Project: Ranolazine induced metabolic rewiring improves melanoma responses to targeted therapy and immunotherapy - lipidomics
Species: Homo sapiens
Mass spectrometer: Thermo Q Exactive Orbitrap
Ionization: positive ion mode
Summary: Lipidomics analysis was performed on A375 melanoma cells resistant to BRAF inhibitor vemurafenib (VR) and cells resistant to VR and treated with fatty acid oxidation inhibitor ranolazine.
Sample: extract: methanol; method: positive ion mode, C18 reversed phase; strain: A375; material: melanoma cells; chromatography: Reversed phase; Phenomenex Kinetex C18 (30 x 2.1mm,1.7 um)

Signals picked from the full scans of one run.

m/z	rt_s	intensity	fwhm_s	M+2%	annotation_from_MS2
149.0235	10	6.9e5	9	-
284.8888	12	4.0e6	13	-
308.0912	12	3.9e6	5	-
330.0730	12	3.4e6	4	-
352.0549	12	2.6e6	4	-
374.0368	12	2.6e6	5	-
262.9069	12	2.5e6	12	-
382.8657	12	1.2e6	7	-
164.9300	13	2.8e7	12	-
256.8206	13	1.4e7	4	-
254.8236	13	1.0e7	4	-
142.9481	13	7.2e6	13	-
222.8886	13	7.2e6	7	-
430.6966	13	6.6e6	4	-
258.8177	13	6.5e6	4	-
196.8651	13	6.3e6	4	-
198.8621	13	6.2e6	4	-
432.6937	13	6.2e6	4	-
398.7616	13	5.8e6	5	-
372.7379	13	5.8e6	4	-
280.8473	13	5.6e6	5	-
456.7202	13	5.1e6	4	-
338.8060	13	4.9e6	5	-
340.8030	13	4.8e6	5	-
490.6523	13	4.7e6	4	-
396.7646	13	4.6e6	5	-
314.7792	13	4.6e6	4	-
374.7350	13	4.4e6	4	-
282.8443	13	3.6e6	6	-
434.6907	13	3.6e6	4	-
514.6790	13	3.4e6	4	-
458.7173	13	3.3e6	4	-
454.7231	13	3.2e6	4	-
316.7765	13	3.0e6	4	-
136.0618	13	2.9e6	4	-
370.7409	13	2.8e6	4	-
400.7586	13	2.8e6	5	-
312.7822	13	2.7e6	4	-
516.6761	13	2.6e6	4	-
138.9064	13	2.5e6	5	-
574.6342	13	2.4e6	4	-
572.6371	13	2.4e6	4	-
200.8592	13	2.1e6	4	-
512.6819	13	1.8e6	4	-
140.9035	13	1.8e6	5	-
342.8000	13	1.5e6	5	-
460.7144	13	9.4e5	5	-
217.1045	13	7.2e5	17	-
530.6529	13	5.2e5	6	-
220.9096	14	1.1e7	6	-
222.9065	14	7.9e6	6	-
302.8291	14	4.3e6	8	-
420.8267	14	3.9e6	6	-
418.8298	14	3.1e6	6	-
278.8682	14	3.0e6	6	-
280.8650	14	3.0e6	6	-
396.7825	14	2.6e6	5	-
304.8262	14	2.5e6	8	-
502.8299	14	2.5e6	6	-
478.7856	14	2.3e6	5	-
500.8329	14	2.1e6	5	-
360.8712	14	2.1e6	6	-
362.8681	14	2.1e6	6	-
422.8239	14	2.0e6	6	-
454.7410	14	1.9e6	5	-
394.7854	14	1.8e6	5	-
560.7890	14	1.7e6	5	-
304.9097	14	1.7e6	7	-
338.8233	14	1.5e6	5	-
476.7886	14	1.5e6	4	-
456.7379	14	1.4e6	5	-
642.7917	14	1.3e6	5	-
360.7878	14	1.2e6	7	-
362.7848	14	1.2e6	7	-
224.9036	14	1.2e6	6	-
618.7474	14	1.2e6	4	-
562.7859	14	1.1e6	5	-
558.7919	14	9.9e5	5	-
700.7512	14	9.3e5	5	-
272.7946	14	9.1e5	5	-
640.7948	14	9.0e5	5	-
644.7885	14	8.6e5	5	-
282.8619	14	8.5e5	5	-
364.8654	14	7.8e5	5	-
261.1309	14	7.0e5	7	-
270.7975	14	6.8e5	5	-
472.6944	14	6.8e5	6	-
414.7359	14	6.3e5	7	-
354.7801	14	6.2e5	7	-
478.7023	14	5.9e5	6	-
412.7384	14	5.8e5	7	-
356.7768	14	5.8e5	7	-
420.7434	14	5.6e5	7	-
478.7677	14	5.2e5	5	-
296.8211	14	5.1e5	10	-
418.7466	14	4.9e5	10	-
474.6915	14	4.8e5	6	-
476.7052	14	4.4e5	6	-
480.6990	14	4.1e5	5	-
298.8184	14	4.0e5	8	-
137.0710	14	3.8e5	5	-
424.8205	14	3.7e5	6	-
230.9384	14	3.4e5	8	-
244.9540	16	4.6e7	7	33
244.8706	16	6.1e6	10	-
384.9156	16	5.3e6	6	-
442.8743	16	4.9e6	7	-
444.8712	16	4.6e6	7	32
293.0995	16	4.3e6	5	-
386.9125	16	3.3e6	6	-
524.8777	16	2.9e6	6	-
526.8746	16	2.6e6	6	-
302.9126	16	2.5e6	7	-
309.0735	16	2.4e6	3	-
606.8803	16	2.3e6	6	-
280.0921	16	2.2e6	5	-
608.8784	16	2.1e6	6	-
584.8335	16	1.9e6	5	-
162.9509	16	1.6e6	8	-
688.8833	16	1.6e6	6	-
690.8805	16	1.5e6	6	-
582.8361	16	1.5e6	5	-
666.8360	16	1.5e6	6	-
236.8834	16	1.4e6	6	-
504.8273	16	1.3e6	5	-
770.8862	16	1.1e6	5	-
748.8400	16	1.1e6	5	-
664.8391	16	1.1e6	6	-
724.7951	16	9.8e5	5	-
746.8418	16	9.6e5	7	-
238.8805	16	9.3e5	6	-
528.8715	16	8.9e5	6	-
176.0659	16	8.6e5	7	-
830.8426	16	7.8e5	5	-
586.8306	16	7.8e5	6	-
460.8451	16	7.5e5	6	-
668.8324	16	7.2e5	5	-
458.8485	16	7.1e5	6	-
806.7976	16	7.1e5	5	-
726.7924	16	6.8e5	5	-
584.7501	16	6.7e5	6	-
722.7973	16	6.7e5	5	-
502.7467	16	6.6e5	6	-
238.8625	16	6.3e5	10	-
526.7910	16	6.3e5	6	-
542.8488	16	6.1e5	5	-
436.8012	16	5.9e5	7	-
210.0502	16	5.9e5	8	-
164.9478	16	5.9e5	6	-
750.8371	16	5.8e5	5	-
828.8442	16	5.7e5	5	-
422.8061	16	5.6e5	6	-
582.7525	16	5.5e5	5	-
388.9096	16	5.3e5	6	-
560.7052	16	4.9e5	7	-
504.8090	16	4.9e5	7	-
518.8046	16	4.8e5	5	-
480.7649	16	4.8e5	6	-
500.7494	16	4.7e5	6	-
434.8038	16	4.7e5	6	-
306.8234	16	4.2e5	10	-
600.8075	16	3.9e5	5	-
364.7818	16	3.7e5	8	-
666.7540	16	3.7e5	5	-
433.0046	17	3.9e7	6	2
515.0078	17	2.8e7	6	2
490.9633	17	1.3e7	6	31
408.9600	17	1.3e7	7	32
597.0107	17	1.2e7	6	3
466.9189	17	7.7e6	6	58
572.9664	17	7.4e6	6	29
260.9279	17	6.5e6	7	-
679.0136	17	6.3e6	6	-
654.9692	17	4.7e6	5	28
548.9220	17	4.5e6	6	67
326.8736	17	4.0e6	6	-
630.9249	17	3.5e6	6	59
761.0165	17	3.4e6	6	-
326.9570	17	3.2e6	7	-
736.9723	17	2.7e6	5	34
262.9251	17	2.4e6	7	-
712.9279	17	2.2e6	5	-
424.9341	17	2.1e6	6	-
408.8766	17	1.9e6	6	-
246.8676	17	1.9e6	10	-
506.9373	17	1.9e6	6	-
843.0194	17	1.8e6	5	-
818.9751	17	1.5e6	5	-
794.9306	17	1.4e6	5	-
265.1117	17	1.3e6	10	-	C12H17N4OS+
714.9253	17	1.3e6	5	-
328.8705	17	1.3e6	7	-
384.8323	17	1.3e6	7	-
466.8354	17	1.2e6	7	-
482.8929	17	1.2e6	6	-
630.8416	17	1.2e6	5	-
572.8831	17	1.1e6	6	-
772.8841	17	1.1e6	5	-
588.9402	17	1.1e6	5	-
468.8981	17	1.1e6	6	-
328.9539	17	1.0e6	7	-
548.8385	17	1.0e6	6	-
654.8858	17	9.8e5	6	-
796.9283	17	9.7e5	5	-
444.8537	17	8.7e5	7	-
484.8900	17	8.7e5	6	-
608.7946	17	8.5e5	5	-
526.8566	17	7.7e5	5	-
400.8900	17	7.6e5	7	-
468.8324	17	7.6e5	6	-
386.8294	17	7.5e5	7	-
670.9424	17	7.1e5	4	-
444.7880	17	7.1e5	6	-
606.7972	17	7.1e5	6	-
694.9867	17	7.0e5	5	-
524.7941	17	7.0e5	5	-
564.8962	17	6.9e5	5	-
852.8889	17	6.9e5	5	-
925.0224	17	6.8e5	5	-
712.8446	17	6.8e5	5	-
442.7912	17	6.6e5	7	-
550.9005	17	6.6e5	5	-
470.9131	17	6.6e5	6	-
876.9333	17	6.4e5	5	-
426.9306	17	6.4e5	5	-
492.8769	17	6.3e5	5	-
632.8393	17	6.3e5	4	-
736.8888	17	6.3e5	5	-
900.9787	17	6.3e5	4	-
540.8513	17	6.2e5	5	-
550.8358	17	6.2e5	5	-
508.9349	17	5.9e5	5	-
646.8986	17	5.9e5	4	-
304.8917	17	5.9e5	7	-
622.8544	17	5.7e5	5	-
420.8092	17	5.6e5	7	-
299.0090	17	5.6e5	5	-
820.9730	17	5.3e5	4	-
402.8865	17	5.3e5	6	-
502.8121	17	5.3e5	6	-
566.8935	17	5.2e5	5	-
446.8511	17	5.0e5	6	-
340.0719	17	4.9e5	5	-
574.8805	17	4.8e5	5	-
276.9018	17	4.7e5	5	-
552.9163	17	4.6e5	5	-
624.8523	17	4.5e5	5	-
690.7985	17	4.5e5	6	-
688.8006	17	4.2e5	5	-
752.9453	17	4.1e5	5	-
470.8950	17	3.9e5	6	-
528.8533	17	3.7e5	5	-
590.9383	17	3.5e5	7	-
268.9983	18	1.3e8	7	1
186.9954	18	4.5e7	7	1
351.0015	18	1.7e7	7	-
284.9723	18	1.2e7	7	7
350.9180	18	4.6e6	7	-
448.9786	18	4.1e6	6	-
202.9693	18	3.2e6	7	-
530.9819	18	2.9e6	5	-
366.9756	18	2.5e6	6	-
180.9039	18	2.4e6	11	-
246.9332	18	2.4e6	8	-
596.9276	18	1.6e6	6	-
292.9594	18	1.5e6	7	-
226.9878	18	1.5e6	6	-
306.8707	18	1.4e6	10	-
612.9845	18	1.3e6	5	-
254.9827	18	1.3e6	10	-
328.9363	18	1.1e6	7	-
492.9423	18	1.1e6	7	-
146.0189	18	8.3e5	10	-
678.9314	18	8.3e5	6	-
760.9340	18	6.6e5	6	-
410.8732	18	6.2e5	6	-
366.8916	18	5.8e5	6	-
456.9651	18	5.8e5	5	-
318.8029	18	5.7e5	6	-
374.9619	18	5.7e5	5	-
204.9226	18	5.6e5	10	-
202.9434	18	5.4e5	6	-
418.9888	18	5.4e5	6	-
538.9689	18	5.3e5	5	-
500.9916	18	5.1e5	12	-
574.9447	18	4.9e5	6	-
342.9312	18	4.8e5	6	-
620.9716	18	4.4e5	5	-
231.6490	18	4.4e5	5	-
320.8003	18	4.2e5	6	-
388.8742	18	4.1e5	6	-
410.9394	18	3.6e5	5	-
446.8328	18	3.5e5	6	-
397.1047	19	2.9e8	7	6
381.1306	19	2.2e8	6	3
755.2459	19	1.2e7	7	17
739.2721	19	1.2e7	6	11
463.1336	19	3.4e6	7	-
498.2462	19	1.2e6	7	-
128.9536	19	8.2e5	6	-
512.2615	19	7.3e5	7	-
485.1156	19	6.5e5	6	-
567.1184	19	6.4e5	4	-
127.9228	19	6.0e5	6	-
403.1121	19	5.7e5	6	-
545.1368	19	4.4e5	6	-
300.9463	19	3.9e5	5	-
359.1487	20	1.6e8	8	3	C20H23O6+
376.1754	20	6.6e7	8	3	C20H26NO6+
341.1383	20	7.7e6	8	3	C20H21O5+
253.1069	20	7.6e6	8	-	C13H17O5+
267.0863	20	3.5e6	8	-	C13H15O6+
251.0913	20	2.8e6	8	-	C13H15O5+
147.0652	20	2.6e6	6	-	C6H11O4+
439.0891	20	1.2e6	7	-
249.0757	20	1.1e6	7	-	C13H13O5+
235.0965	20	5.1e5	7	-	C13H15O4+
501.0893	20	4.7e5	6	-
129.0546	20	4.0e5	6	-
441.0851	20	3.9e5	6	-
417.2018	22	7.4e7	12	4
390.1912	23	9.7e5	10	-	C21H28NO6+
359.1676	23	4.7e5	9	-
184.0735	23	4.1e5	23	-
446.2535	24	2.1e6	10	6
404.2069	24	1.5e6	10	-
301.1411	24	1.4e6	25	-
432.2385	24	6.8e5	10	-
154.1203	30	6.8e5	20	-
149.0236	33	7.8e5	35	-	C8H5O3+
140.1047	33	6.6e5	20	-
490.0807	41	4.2e6	9	37
505.2342	59	9.3e5	8	6
355.2849	83	1.8e6	9	3	C21H39O4+
373.2956	83	4.2e5	8	-
496.3408	90	1.2e6	9	5	LPC 16:0, C24H50NO7P [M+H]+
526.3152	90	4.3e5	7	-
583.3254	90	4.0e5	4	-
522.3566	94	7.3e5	9	-	LPC 18:1, C26H52NO7P [M+H]+
325.2355	98	2.0e6	5	-
285.2429	98	1.3e6	5	-
303.2535	98	8.0e5	5	-
422.3119	98	6.9e5	10	-
336.3266	100	4.3e5	7	-
438.2988	100	4.3e5	7	-
543.3443	106	3.5e5	4	-
524.3722	108	6.6e5	5	-	LPC 18:0, C26H54NO7P [M+H]+
482.3251	111	4.6e5	9	-
508.3768	115	4.9e5	6	-
353.2661	116	1.3e8	5	3
313.2736	116	7.4e7	5	2	C19H37O3+
331.2842	116	5.4e7	5	2
348.3110	116	9.9e6	5	3
683.5432	116	9.8e6	5	10
369.2402	116	4.5e6	5	7
239.2369	116	3.4e6	5	-	C16H31O+
691.5294	116	2.7e6	13	9
257.2474	116	2.4e6	5	-
299.2945	116	1.5e6	5	-
317.3050	116	1.5e6	5	-
686.5746	116	1.4e6	5	-
126.2383	116	1.2e6	5	-
690.5328	116	6.4e5	13	-
159.7422	116	4.5e5	5	-
707.5032	116	4.1e5	13	-
142.4260	116	4.1e5	5	-
685.5774	116	3.5e5	5	-
727.6007	117	5.0e6	14	12
726.6040	117	1.2e6	14	-
466.3296	117	1.0e6	5	-
371.1013	118	3.5e5	10	-
379.2822	122	1.4e6	5	-
357.3000	122	7.0e5	6	-	C21H41O4+
339.2898	122	4.2e5	5	-
265.2528	122	3.3e5	6	-
367.2823	123	8.2e5	5	-
444.3800	127	7.7e5	6	-
755.6321	129	1.1e6	4	-
711.5744	130	4.9e5	9	-
395.3888	130	3.4e5	8	-
381.2975	131	1.2e8	5	3
341.3051	131	4.6e7	5	3	C21H41O3+
359.3156	131	4.5e7	5	3	MG 18:0, C21H42O4 [M+H]+
376.3424	131	9.5e6	5	3
739.6057	131	8.2e6	5	12
397.2715	131	4.8e6	5	7
249.2536	131	3.6e6	15	-
783.6634	131	3.3e6	14	13
235.2381	131	2.8e6	15	-
267.2683	131	2.5e6	5	-
263.2694	131	1.9e6	8	-
285.2788	131	1.7e6	5	-
747.5921	131	1.6e6	11	11
627.4005	131	1.5e6	5	-
327.3259	131	1.5e6	5	-
345.3364	131	1.3e6	5	-
401.3413	131	1.2e6	5	-
494.3609	131	9.7e5	4	-
742.6384	131	9.0e5	5	16
628.1946	131	5.5e5	4	40
